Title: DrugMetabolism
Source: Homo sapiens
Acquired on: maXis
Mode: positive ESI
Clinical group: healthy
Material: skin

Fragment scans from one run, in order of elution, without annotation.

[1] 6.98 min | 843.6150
843.616 / 100, 840.662 / 5, 839.666 / 5, 255.233 / 5, 841.912 / 2, 108.081 / 1, 283.267 / 1, 309.207 / 1, 227.197 / 1, 256.238 / 1, 841.626 / 1, 841.669 / 1, 117.087 / 1, 840.581 / 1, 507.115 / 1, 134.083 / 1, 297.229 / 1, 207.018 / 1, 133.078 / 1, 745.365 / 1, 840.996 / 1, 157.090 / 1, 284.276 / 1, 386.785 / 1, 565.880 / 1, 212.213 / 1, 215.169 / 1, 231.141 / 1, 773.528 / 1, 840.521 / 1, 841.818 / 1, 407.302 / 1, 756.023 / 1, 184.056 / 1, 191.071 / 1, 607.478 / 1

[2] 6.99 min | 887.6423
887.641 / 100, 227.200 / 10, 244.166 / 6, 273.187 / 6, 117.088 / 6, 215.144 / 5, 186.122 / 5, 563.378 / 5, 175.133 / 4, 389.257 / 4, 621.420 / 4, 302.205 / 3, 679.455 / 3, 228.202 / 3, 795.535 / 3, 99.078 / 3, 157.118 / 2, 505.337 / 2, 233.172 / 2, 680.458 / 2, 564.389 / 2, 737.515 / 2, 291.216 / 2, 853.570 / 2, 447.300 / 2, 101.090 / 2, 360.255 / 2, 159.135 / 2, 87.039 / 2, 302.707 / 2, 264.185 / 1, 883.703 / 1, 299.734 / 1, 206.140 / 1, 885.608 / 1, 311.205 / 1

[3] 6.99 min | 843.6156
843.614 / 100, 255.232 / 5, 840.651 / 5, 839.658 / 4, 227.199 / 3, 841.580 / 2, 283.269 / 1, 233.178 / 1, 217.104 / 1, 115.071 / 1, 841.687 / 1, 101.090 / 1, 839.234 / 1, 840.542 / 1, 159.097 / 1, 322.254 / 1, 318.082 / 1, 498.676 / 1, 716.989 / 1, 117.096 / 1, 158.050 / 1, 343.277 / 1, 263.126 / 1, 506.339 / 1, 643.451 / 1, 193.159 / 1, 248.948 / 1, 403.260 / 1, 85.025 / 1, 609.349 / 1

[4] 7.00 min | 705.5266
117.087 / 100, 175.131 / 64, 115.109 / 62, 173.152 / 57, 283.261 / 45, 365.139 / 42, 233.175 / 39, 99.075 / 26, 115.073 / 24, 366.141 / 21, 231.195 / 19, 157.118 / 18, 137.106 / 17, 174.152 / 14, 292.217 / 14, 118.092 / 13, 313.189 / 12, 291.222 / 12, 349.260 / 12, 234.176 / 12, 231.161 / 11, 369.274 / 11, 166.126 / 11, 133.082 / 11, 291.207 / 11, 365.221 / 10, 284.265 / 10, 319.167 / 10, 87.033 / 9, 215.155 / 9, 227.201 / 9, 702.946 / 9, 703.462 / 9, 703.962 / 9, 261.143 / 8, 317.247 / 8

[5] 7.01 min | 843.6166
843.615 / 100, 227.201 / 5, 839.661 / 4, 255.232 / 3, 840.661 / 2, 841.651 / 1, 228.205 / 1, 841.580 / 1, 177.111 / 1, 283.269 / 1, 840.544 / 1, 322.247 / 1, 133.086 / 1, 195.149 / 1, 87.039 / 1, 284.269 / 1, 310.284 / 1, 841.091 / 1, 841.042 / 1, 341.336 / 1, 822.633 / 1, 841.711 / 1

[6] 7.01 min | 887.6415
887.643 / 100, 227.198 / 8, 215.144 / 6, 228.204 / 4, 447.291 / 4, 737.502 / 3, 389.249 / 3, 563.370 / 3, 175.131 / 3, 244.169 / 3, 854.582 / 3, 621.412 / 3, 273.192 / 3, 302.212 / 3, 117.088 / 3, 233.174 / 3, 795.541 / 3, 885.643 / 3, 505.331 / 2, 157.101 / 2, 186.120 / 2, 115.071 / 2, 197.113 / 2, 283.265 / 2, 679.454 / 2, 389.276 / 2, 360.249 / 2, 264.182 / 1, 885.567 / 1, 133.083 / 1, 87.042 / 1, 159.136 / 1, 101.093 / 1, 418.290 / 1, 796.554 / 1, 506.341 / 1

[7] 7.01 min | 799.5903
799.589 / 100, 795.624 / 13, 796.634 / 12, 797.638 / 5, 496.334 / 4, 175.131 / 4, 496.825 / 3, 117.088 / 3, 99.075 / 2, 796.545 / 2, 101.091 / 2, 612.415 / 2, 584.389 / 2, 87.041 / 2, 699.963 / 2, 796.690 / 2, 255.228 / 2, 283.262 / 2, 380.251 / 1, 525.359 / 1, 247.827 / 1, 797.016 / 1, 363.920 / 1, 737.499 / 1, 235.186 / 1, 81.024 / 1, 553.869 / 1, 438.285 / 1, 302.708 / 1, 352.215 / 1, 438.781 / 1, 325.221 / 1, 383.260 / 1, 731.570 / 1, 137.102 / 1, 358.192 / 1

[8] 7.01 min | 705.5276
117.088 / 100, 283.265 / 82, 365.135 / 66, 173.152 / 49, 115.108 / 48, 175.132 / 46, 233.175 / 25, 174.140 / 23, 137.104 / 20, 101.091 / 20, 166.126 / 20, 115.070 / 16, 234.171 / 15, 284.267 / 14, 118.090 / 13, 195.147 / 12, 366.130 / 10, 291.213 / 10, 224.163 / 10, 349.263 / 10, 204.159 / 9, 453.305 / 8, 541.391 / 8, 146.111 / 7, 99.077 / 7, 292.233 / 7, 231.195 / 7, 141.166 / 7, 703.469 / 7, 599.469 / 6, 108.079 / 6, 262.189 / 6, 473.788 / 6, 573.891 / 6, 702.496 / 6, 87.037 / 5

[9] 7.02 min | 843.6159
843.616 / 100, 227.200 / 8, 840.666 / 3, 839.658 / 2, 228.202 / 1, 255.236 / 1, 233.176 / 1, 841.588 / 1, 841.917 / 1, 117.088 / 1, 841.645 / 1, 841.075 / 1, 388.293 / 1, 840.578 / 1, 89.055 / 1, 256.231 / 1, 283.268 / 1, 284.267 / 1, 137.105 / 1, 265.163 / 1

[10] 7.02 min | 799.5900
799.591 / 100, 796.636 / 10, 795.629 / 9, 255.234 / 6, 175.130 / 3, 227.198 / 2, 797.639 / 2, 248.167 / 2, 496.329 / 2, 797.513 / 2, 467.307 / 2, 409.263 / 2, 256.237 / 1, 438.289 / 1, 612.911 / 1, 228.817 / 1, 797.571 / 1, 409.771 / 1, 796.526 / 1, 115.077 / 1, 133.081 / 1, 283.262 / 1, 157.099 / 1, 554.392 / 1, 363.917 / 1, 516.848 / 1, 525.858 / 1, 795.740 / 1, 612.433 / 1, 325.218 / 1, 342.215 / 1, 468.317 / 1, 87.041 / 1, 220.111 / 1, 380.246 / 1, 719.486 / 1

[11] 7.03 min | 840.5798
227.199 / 100, 283.266 / 41, 228.202 / 25, 255.230 / 19, 838.659 / 16, 838.608 / 9, 837.047 / 9, 166.129 / 9, 279.184 / 9, 840.578 / 8, 837.604 / 8, 587.374 / 8, 323.214 / 8, 313.040 / 7, 177.111 / 6, 113.129 / 6, 836.550 / 6, 351.250 / 6, 256.242 / 6, 285.261 / 6, 349.262 / 5, 221.135 / 5, 313.297 / 5, 311.297 / 5, 117.089 / 4, 371.271 / 4, 133.083 / 4, 661.478 / 4, 167.142 / 4, 269.238 / 4, 377.212 / 4, 143.104 / 4, 199.168 / 4, 280.078 / 4, 291.188 / 4, 387.265 / 4

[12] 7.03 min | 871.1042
227.201 / 100, 871.112 / 27, 228.203 / 22, 841.069 / 20, 199.170 / 19, 869.116 / 17, 840.587 / 11, 313.309 / 10, 868.096 / 9, 199.122 / 9, 841.584 / 8, 869.519 / 7, 344.259 / 7, 867.560 / 7, 133.082 / 7, 867.618 / 7, 867.651 / 7, 842.581 / 6, 868.521 / 6, 422.288 / 6, 839.109 / 6, 869.047 / 6, 134.099 / 5, 146.092 / 5, 349.703 / 5, 221.134 / 5, 256.240 / 5, 485.371 / 5, 868.600 / 5, 141.162 / 5, 281.243 / 5, 322.236 / 5, 309.275 / 5, 421.246 / 5, 170.122 / 5, 294.217 / 5

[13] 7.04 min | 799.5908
799.591 / 100, 795.632 / 6, 796.637 / 6, 255.232 / 5, 797.643 / 2, 233.175 / 2, 117.087 / 2, 108.082 / 2, 256.238 / 2, 99.078 / 1, 115.071 / 1, 186.124 / 1, 273.187 / 1, 797.517 / 1, 283.261 / 1, 525.355 / 1, 554.874 / 1, 380.235 / 1, 438.292 / 1, 641.423 / 1, 175.131 / 1, 273.218 / 1, 525.852 / 1, 267.172 / 1, 795.544 / 1, 467.302 / 1, 306.205 / 1, 468.320 / 1, 524.848 / 1, 574.383 / 1, 796.521 / 1, 325.222 / 1, 447.305 / 1, 363.901 / 1, 371.245 / 1, 409.283 / 1

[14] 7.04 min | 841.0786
227.200 / 100, 838.658 / 20, 255.232 / 20, 283.258 / 20, 228.202 / 19, 838.623 / 13, 838.530 / 12, 323.204 / 11, 837.035 / 11, 837.539 / 10, 837.612 / 7, 159.098 / 7, 366.262 / 7, 838.023 / 7, 133.083 / 6, 284.265 / 6, 177.114 / 6, 89.055 / 5, 117.087 / 5, 233.166 / 5, 359.278 / 5, 166.122 / 4, 836.531 / 4, 270.297 / 4, 404.308 / 4, 663.433 / 4, 155.098 / 4, 291.039 / 4, 434.282 / 4, 291.219 / 4, 342.274 / 4, 174.123 / 4, 344.900 / 4, 823.789 / 4, 838.070 / 4

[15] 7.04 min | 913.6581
913.661 / 100, 909.554 / 65, 910.556 / 56, 175.133 / 24, 911.557 / 21, 117.086 / 14, 262.196 / 11, 137.105 / 11, 199.167 / 9, 233.173 / 9, 166.128 / 8, 176.136 / 7, 204.154 / 6, 227.196 / 6, 911.662 / 6, 291.213 / 6, 829.552 / 6, 87.041 / 5, 911.094 / 5, 251.188 / 5, 253.211 / 5, 195.150 / 4, 910.699 / 4, 157.120 / 4, 101.091 / 4, 234.185 / 4, 89.053 / 4, 99.076 / 4, 215.164 / 3, 349.264 / 3, 910.473 / 3, 282.271 / 3, 311.231 / 3, 318.701 / 3, 909.459 / 3, 415.112 / 3

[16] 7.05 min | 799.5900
799.590 / 100, 796.634 / 5, 255.231 / 5, 795.629 / 3, 175.129 / 2, 797.639 / 2, 291.224 / 1, 227.202 / 1, 256.231 / 1, 438.288 / 1, 233.175 / 1, 117.088 / 1, 599.405 / 1, 496.340 / 1, 496.824 / 1, 204.158 / 1, 583.895 / 1, 797.522 / 1, 284.271 / 1, 670.445 / 1, 215.149 / 1, 349.262 / 1, 263.119 / 1, 796.549 / 1, 285.889 / 1, 505.333 / 1, 572.380 / 1, 159.134 / 1, 640.428 / 1, 115.070 / 1, 797.571 / 1, 228.202 / 1, 283.263 / 1, 395.374 / 1, 543.357 / 1, 177.115 / 1

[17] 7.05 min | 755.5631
755.563 / 100, 751.604 / 12, 752.603 / 6, 255.232 / 5, 101.093 / 4, 753.612 / 4, 267.181 / 3, 554.371 / 3, 186.119 / 2, 752.495 / 2, 117.086 / 2, 380.738 / 2, 752.674 / 2, 467.806 / 2, 753.539 / 2, 447.291 / 2, 285.266 / 2, 248.163 / 2, 597.422 / 2, 389.256 / 2, 496.360 / 2, 553.362 / 2, 247.828 / 2, 737.477 / 2, 283.257 / 2, 578.567 / 1, 744.856 / 1, 751.477 / 1, 753.025 / 1, 305.873 / 1, 388.219 / 1, 439.281 / 1, 199.126 / 1, 208.138 / 1, 235.155 / 1, 427.789 / 1

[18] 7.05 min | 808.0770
227.200 / 100, 228.204 / 22, 805.062 / 17, 177.110 / 14, 283.263 / 13, 133.079 / 13, 89.055 / 11, 221.135 / 9, 313.312 / 8, 87.040 / 6, 806.556 / 6, 805.581 / 6, 117.083 / 6, 233.168 / 6, 255.235 / 6, 806.070 / 6, 359.271 / 5, 175.128 / 5, 273.185 / 5, 284.262 / 5, 229.205 / 4, 804.558 / 4, 353.214 / 4, 101.093 / 4, 737.507 / 4, 661.392 / 4, 85.093 / 4, 576.413 / 4, 563.394 / 3, 309.284 / 3, 621.413 / 3, 653.477 / 3, 455.828 / 3, 803.878 / 3, 229.081 / 3, 589.335 / 3

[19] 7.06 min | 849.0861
227.200 / 100, 845.620 / 61, 844.621 / 41, 846.628 / 31, 849.091 / 23, 228.203 / 17, 199.170 / 9, 279.196 / 9, 309.277 / 8, 818.571 / 7, 117.087 / 7, 133.079 / 7, 571.863 / 6, 838.579 / 6, 594.700 / 6, 378.216 / 6, 177.115 / 5, 189.107 / 5, 366.265 / 5, 819.054 / 4, 167.157 / 4, 359.286 / 4, 356.295 / 4, 89.056 / 4, 845.516 / 4, 255.235 / 4, 310.284 / 4, 410.296 / 4, 422.247 / 4, 313.317 / 4, 580.397 / 4, 824.337 / 4, 229.209 / 3, 245.187 / 3, 417.236 / 3, 441.332 / 3

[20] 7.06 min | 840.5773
227.200 / 100, 836.539 / 18, 89.057 / 15, 283.265 / 13, 228.202 / 13, 837.031 / 12, 309.276 / 12, 837.542 / 11, 838.651 / 11, 177.109 / 11, 838.038 / 10, 255.231 / 8, 837.597 / 6, 359.275 / 6, 124.078 / 5, 838.604 / 5, 227.162 / 5, 233.166 / 5, 133.089 / 5, 284.268 / 4, 840.565 / 4, 272.235 / 4, 221.140 / 4, 199.166 / 4, 808.072 / 4, 389.230 / 4, 333.275 / 3, 309.736 / 3, 155.094 / 3, 439.264 / 3, 290.219 / 3, 98.062 / 3, 227.264 / 3, 361.183 / 3, 816.599 / 3, 348.705 / 3

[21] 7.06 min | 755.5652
755.564 / 100, 752.612 / 9, 751.610 / 8, 255.232 / 5, 753.614 / 4, 467.306 / 3, 175.132 / 3, 115.073 / 2, 363.911 / 2, 267.180 / 2, 438.281 / 2, 217.177 / 2, 273.180 / 2, 383.260 / 2, 157.119 / 1, 213.166 / 1, 215.145 / 1, 553.359 / 1, 752.995 / 1, 305.872 / 1, 447.310 / 1, 495.806 / 1, 493.031 / 1, 304.228 / 1, 616.601 / 1, 525.353 / 1, 169.040 / 1, 389.245 / 1, 402.937 / 1, 117.089 / 1, 612.902 / 1, 638.901 / 1, 290.876 / 1, 325.222 / 1, 350.264 / 1, 505.305 / 1

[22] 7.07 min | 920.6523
917.123 / 100, 117.086 / 80, 215.145 / 48, 175.131 / 47, 918.118 / 41, 186.123 / 41, 737.503 / 39, 917.616 / 38, 795.544 / 36, 273.188 / 35, 916.608 / 35, 115.071 / 33, 244.165 / 33, 853.581 / 30, 505.333 / 28, 621.421 / 27, 302.212 / 26, 233.175 / 26, 206.137 / 25, 159.134 / 25, 563.374 / 24, 253.221 / 23, 679.463 / 23, 101.091 / 22, 331.732 / 21, 331.226 / 20, 185.113 / 19, 99.077 / 18, 918.683 / 18, 81.027 / 17, 389.263 / 15, 369.251 / 15, 564.377 / 14, 157.120 / 14, 916.674 / 14, 214.147 / 14

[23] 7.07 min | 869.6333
869.629 / 100, 227.199 / 21, 866.536 / 19, 865.524 / 17, 867.535 / 11, 807.579 / 6, 133.083 / 4, 255.235 / 3, 359.282 / 3, 200.168 / 3, 866.654 / 3, 99.074 / 3, 838.092 / 2, 865.613 / 2, 199.165 / 2, 157.122 / 2, 417.287 / 2, 562.398 / 2, 867.608 / 2, 221.133 / 2, 253.220 / 2, 205.162 / 2, 808.075 / 2, 841.087 / 2, 850.307 / 2, 94.064 / 2, 212.134 / 2, 377.229 / 2, 820.301 / 2, 90.058 / 2, 832.565 / 2, 836.550 / 2, 866.022 / 2, 149.129 / 2, 496.305 / 2, 752.433 / 2

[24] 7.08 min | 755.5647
755.563 / 100, 255.232 / 15, 751.601 / 9, 752.611 / 8, 753.619 / 3, 752.994 / 2, 411.353 / 1, 753.520 / 1, 99.076 / 1, 752.523 / 1, 87.040 / 1, 211.204 / 1, 447.309 / 1, 467.311 / 1, 351.227 / 1, 751.496 / 1, 380.242 / 1, 502.805 / 1, 505.870 / 1, 117.089 / 1, 137.103 / 1, 325.221 / 1, 252.876 / 1, 306.198 / 1, 445.248 / 1, 535.348 / 1, 256.223 / 1, 389.273 / 1, 438.299 / 1, 583.895 / 1, 344.910 / 1, 349.267 / 1, 305.875 / 1, 439.315 / 1, 497.836 / 1, 526.346 / 1

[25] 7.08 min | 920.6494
917.124 / 100, 175.131 / 85, 916.621 / 78, 621.417 / 77, 302.206 / 74, 273.185 / 72, 117.088 / 54, 679.464 / 50, 563.376 / 47, 244.166 / 46, 81.028 / 45, 737.502 / 44, 917.633 / 44, 101.091 / 43, 99.076 / 40, 157.118 / 39, 917.688 / 39, 331.229 / 39, 918.125 / 39, 186.122 / 39, 505.336 / 39, 795.548 / 38, 185.114 / 36, 389.251 / 33, 738.500 / 33, 235.158 / 33, 302.709 / 32, 115.069 / 30, 233.176 / 30, 215.143 / 28, 918.691 / 26, 853.587 / 26, 911.623 / 22, 227.201 / 22, 291.218 / 21, 445.276 / 21

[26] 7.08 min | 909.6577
233.173 / 100, 175.131 / 93, 117.087 / 65, 253.217 / 51, 108.084 / 46, 115.072 / 41, 262.195 / 37, 137.101 / 30, 291.217 / 26, 349.263 / 25, 157.121 / 25, 99.075 / 24, 291.720 / 22, 101.088 / 21, 378.271 / 21, 204.151 / 20, 465.334 / 20, 407.299 / 19, 345.229 / 19, 907.120 / 19, 425.315 / 19, 255.227 / 18, 87.039 / 17, 367.271 / 17, 309.281 / 16, 224.178 / 15, 231.160 / 15, 533.325 / 14, 176.135 / 14, 715.510 / 14, 307.207 / 12, 200.125 / 12, 195.149 / 12, 906.628 / 11, 215.162 / 11, 100.078 / 10

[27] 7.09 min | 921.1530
273.187 / 100, 244.164 / 87, 302.209 / 86, 186.122 / 86, 175.132 / 65, 621.419 / 64, 917.121 / 61, 331.227 / 60, 233.174 / 58, 679.460 / 57, 117.088 / 57, 737.503 / 55, 215.145 / 53, 447.295 / 44, 389.262 / 43, 917.623 / 43, 505.334 / 42, 563.383 / 42, 157.120 / 41, 795.549 / 35, 101.091 / 31, 796.544 / 31, 99.076 / 29, 911.624 / 28, 918.124 / 27, 159.137 / 25, 206.136 / 24, 331.733 / 24, 738.500 / 24, 264.182 / 22, 360.250 / 21, 853.575 / 21, 253.216 / 20, 115.071 / 20, 371.240 / 19, 291.215 / 18

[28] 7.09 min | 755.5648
755.565 / 100, 752.609 / 10, 255.233 / 10, 751.600 / 10, 753.604 / 4, 389.254 / 3, 256.235 / 2, 737.497 / 2, 411.369 / 2, 447.290 / 2, 736.601 / 1, 227.203 / 1, 752.480 / 1, 752.986 / 1, 284.265 / 1, 438.293 / 1, 283.264 / 1, 409.270 / 1, 753.495 / 1, 555.392 / 1, 115.076 / 1, 317.195 / 1, 279.156 / 1, 505.305 / 1, 525.353 / 1, 554.346 / 1, 721.584 / 1, 753.748 / 1, 529.313 / 1, 487.331 / 1, 261.136 / 1, 466.808 / 1, 574.553 / 1, 739.433 / 1, 380.748 / 1, 99.075 / 1

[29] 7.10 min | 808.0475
808.045 / 100, 227.199 / 43, 805.064 / 23, 805.571 / 21, 228.204 / 11, 806.070 / 10, 133.083 / 7, 199.170 / 6, 309.275 / 5, 89.054 / 5, 310.281 / 4, 283.262 / 3, 377.214 / 3, 344.254 / 3, 255.232 / 3, 186.119 / 3, 85.096 / 3, 447.292 / 2, 803.884 / 2, 233.176 / 2, 309.202 / 2, 662.407 / 2, 322.244 / 2, 804.211 / 2, 367.744 / 2, 419.224 / 2, 357.335 / 2, 166.125 / 2, 471.305 / 2, 117.094 / 2, 175.132 / 2, 506.335 / 2, 331.751 / 2, 422.038 / 2, 804.569 / 2, 157.122 / 2

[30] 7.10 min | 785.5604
227.200 / 100, 783.055 / 34, 781.584 / 33, 783.553 / 29, 782.582 / 28, 117.088 / 21, 784.060 / 14, 228.202 / 13, 224.167 / 12, 99.076 / 11, 186.121 / 11, 175.125 / 9, 309.288 / 9, 133.085 / 9, 137.104 / 9, 265.163 / 7, 115.072 / 6, 89.055 / 6, 108.081 / 6, 783.642 / 6, 81.026 / 5, 159.136 / 5, 514.360 / 5, 177.109 / 5, 273.192 / 5, 313.310 / 5, 161.117 / 5, 233.179 / 5, 203.123 / 4, 291.220 / 4, 737.501 / 4, 183.180 / 4, 243.146 / 4, 781.667 / 4, 322.236 / 4, 447.330 / 4

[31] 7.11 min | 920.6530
302.210 / 100, 273.189 / 94, 186.123 / 84, 917.111 / 77, 679.462 / 73, 215.146 / 64, 795.540 / 62, 117.087 / 59, 175.133 / 59, 233.173 / 58, 505.338 / 58, 916.619 / 56, 244.164 / 55, 563.378 / 54, 621.421 / 52, 737.500 / 48, 157.119 / 46, 447.294 / 43, 853.591 / 36, 331.227 / 34, 389.246 / 31, 917.624 / 30, 101.091 / 30, 99.076 / 28, 360.252 / 27, 680.468 / 27, 738.503 / 27, 115.073 / 26, 917.657 / 26, 418.795 / 25, 331.730 / 24, 735.484 / 22, 255.157 / 21, 159.132 / 20, 302.710 / 20, 206.139 / 19

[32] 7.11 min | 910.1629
175.132 / 100, 233.173 / 93, 117.088 / 72, 291.216 / 56, 108.082 / 50, 262.198 / 46, 166.125 / 44, 115.070 / 43, 908.609 / 42, 157.118 / 40, 101.091 / 36, 349.257 / 35, 195.149 / 32, 99.075 / 28, 173.116 / 28, 204.152 / 25, 425.301 / 25, 657.481 / 24, 320.238 / 24, 87.038 / 22, 367.272 / 22, 137.101 / 21, 255.224 / 17, 483.356 / 17, 465.339 / 15, 159.137 / 15, 224.168 / 15, 541.399 / 14, 907.599 / 14, 320.731 / 14, 349.767 / 13, 234.178 / 13, 118.095 / 13, 253.216 / 12, 407.300 / 10, 215.166 / 10

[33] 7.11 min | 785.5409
785.531 / 100, 227.200 / 38, 783.051 / 25, 781.581 / 22, 783.555 / 21, 782.582 / 21, 228.202 / 7, 117.089 / 5, 89.054 / 5, 177.113 / 5, 108.081 / 4, 377.219 / 4, 679.451 / 3, 199.170 / 3, 234.179 / 3, 137.104 / 3, 782.512 / 2, 264.185 / 2, 155.095 / 2, 161.113 / 2, 342.769 / 2, 322.251 / 2, 271.227 / 2, 255.226 / 2, 141.156 / 2, 553.392 / 2, 175.129 / 2, 88.044 / 2, 99.073 / 2, 133.086 / 2, 159.105 / 2, 235.160 / 2, 269.295 / 2, 291.202 / 2, 505.354 / 2, 781.484 / 2

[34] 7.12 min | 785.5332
785.530 / 100, 783.051 / 24, 783.556 / 24, 227.202 / 23, 781.581 / 21, 782.585 / 15, 166.127 / 6, 137.104 / 5, 309.277 / 5, 175.132 / 5, 117.087 / 4, 228.201 / 4, 115.070 / 4, 199.167 / 4, 233.171 / 3, 215.145 / 3, 99.076 / 3, 133.084 / 2, 221.135 / 2, 157.119 / 2, 291.216 / 2, 108.082 / 2, 177.111 / 2, 186.122 / 2, 195.144 / 2, 271.225 / 2, 244.172 / 2, 87.038 / 2, 322.244 / 1, 505.340 / 1, 782.087 / 1, 257.175 / 1, 331.220 / 1, 331.736 / 1, 679.459 / 1, 289.158 / 1

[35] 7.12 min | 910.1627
175.131 / 100, 233.173 / 80, 117.086 / 65, 291.219 / 46, 137.103 / 39, 204.152 / 37, 108.083 / 34, 157.120 / 34, 262.195 / 32, 87.038 / 25, 101.092 / 23, 115.071 / 20, 407.299 / 16, 99.076 / 16, 166.126 / 15, 425.313 / 15, 349.262 / 14, 908.607 / 13, 224.170 / 13, 159.135 / 12, 465.343 / 12, 253.213 / 12, 195.145 / 11, 309.228 / 10, 541.391 / 10, 234.176 / 9, 715.514 / 9, 773.555 / 9, 416.305 / 8, 542.403 / 8, 368.276 / 8, 320.234 / 8, 231.160 / 7, 215.151 / 7, 300.724 / 7, 83.079 / 7

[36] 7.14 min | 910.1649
175.131 / 100, 233.175 / 92, 117.087 / 79, 262.194 / 48, 291.216 / 44, 115.072 / 37, 108.082 / 35, 157.119 / 34, 204.151 / 31, 195.149 / 29, 101.090 / 25, 137.104 / 25, 166.125 / 23, 99.075 / 22, 541.391 / 20, 159.139 / 18, 407.298 / 18, 349.259 / 18, 320.242 / 18, 251.182 / 17, 87.038 / 16, 367.266 / 15, 234.178 / 13, 425.307 / 12, 715.523 / 12, 289.201 / 12, 657.480 / 12, 378.281 / 12, 309.227 / 12, 320.742 / 12, 215.163 / 11, 599.438 / 11, 118.090 / 10, 173.115 / 10, 292.224 / 9, 253.193 / 9

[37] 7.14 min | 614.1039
108.081 / 100, 166.126 / 61, 137.104 / 55, 233.177 / 44, 186.119 / 44, 115.072 / 34, 175.128 / 34, 81.027 / 33, 195.148 / 32, 157.100 / 30, 215.144 / 28, 244.165 / 25, 447.303 / 25, 195.802 / 22, 389.250 / 21, 117.085 / 20, 425.312 / 19, 291.218 / 19, 273.187 / 18, 101.091 / 18, 206.140 / 17, 505.341 / 16, 360.246 / 15, 214.137 / 14, 99.074 / 14, 87.037 / 14, 255.154 / 13, 543.357 / 12, 217.103 / 12, 283.267 / 12, 349.259 / 12, 563.388 / 11, 157.081 / 11, 197.113 / 11, 221.142 / 11, 429.311 / 10

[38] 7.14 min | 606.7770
117.087 / 100, 175.132 / 74, 108.082 / 51, 233.171 / 27, 166.128 / 24, 99.074 / 18, 115.068 / 10, 541.401 / 10, 367.274 / 10, 523.371 / 10, 262.198 / 10, 137.103 / 10, 204.153 / 10, 365.139 / 9, 234.182 / 8, 484.351 / 8, 117.065 / 7, 292.223 / 7, 158.122 / 7, 310.234 / 7, 87.037 / 7, 291.205 / 7, 479.222 / 7, 118.092 / 6, 101.087 / 6, 155.071 / 6, 203.093 / 6, 251.202 / 5, 320.744 / 5, 593.504 / 5, 603.098 / 5, 108.005 / 5, 251.182 / 5, 585.941 / 5, 269.011 / 5, 500.845 / 5

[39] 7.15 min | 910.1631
233.175 / 100, 175.131 / 87, 117.087 / 66, 291.217 / 65, 108.082 / 64, 166.125 / 61, 157.119 / 40, 137.103 / 40, 101.091 / 37, 262.196 / 35, 115.071 / 35, 99.076 / 30, 349.260 / 30, 87.041 / 23, 367.266 / 21, 541.393 / 19, 425.313 / 17, 320.243 / 17, 159.135 / 17, 204.154 / 16, 407.303 / 15, 309.223 / 14, 465.343 / 14, 387.300 / 13, 215.163 / 13, 292.216 / 13, 217.178 / 13, 657.480 / 12, 378.281 / 12, 908.586 / 12, 176.135 / 12, 231.158 / 11, 195.146 / 10, 483.361 / 9, 118.094 / 8, 133.082 / 8

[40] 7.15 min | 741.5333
227.199 / 100, 739.026 / 27, 117.089 / 26, 228.203 / 26, 133.082 / 24, 233.174 / 17, 737.554 / 16, 738.561 / 13, 175.132 / 12, 89.054 / 11, 87.039 / 11, 739.556 / 10, 177.113 / 9, 739.521 / 8, 243.171 / 8, 99.077 / 8, 411.368 / 8, 166.123 / 7, 137.106 / 7, 146.092 / 6, 161.108 / 6, 291.220 / 5, 221.133 / 5, 231.198 / 5, 333.254 / 5, 455.336 / 5, 176.132 / 4, 309.270 / 4, 313.316 / 4, 727.463 / 4, 429.281 / 4, 541.395 / 4, 173.152 / 4, 178.116 / 4, 239.148 / 4, 684.524 / 4
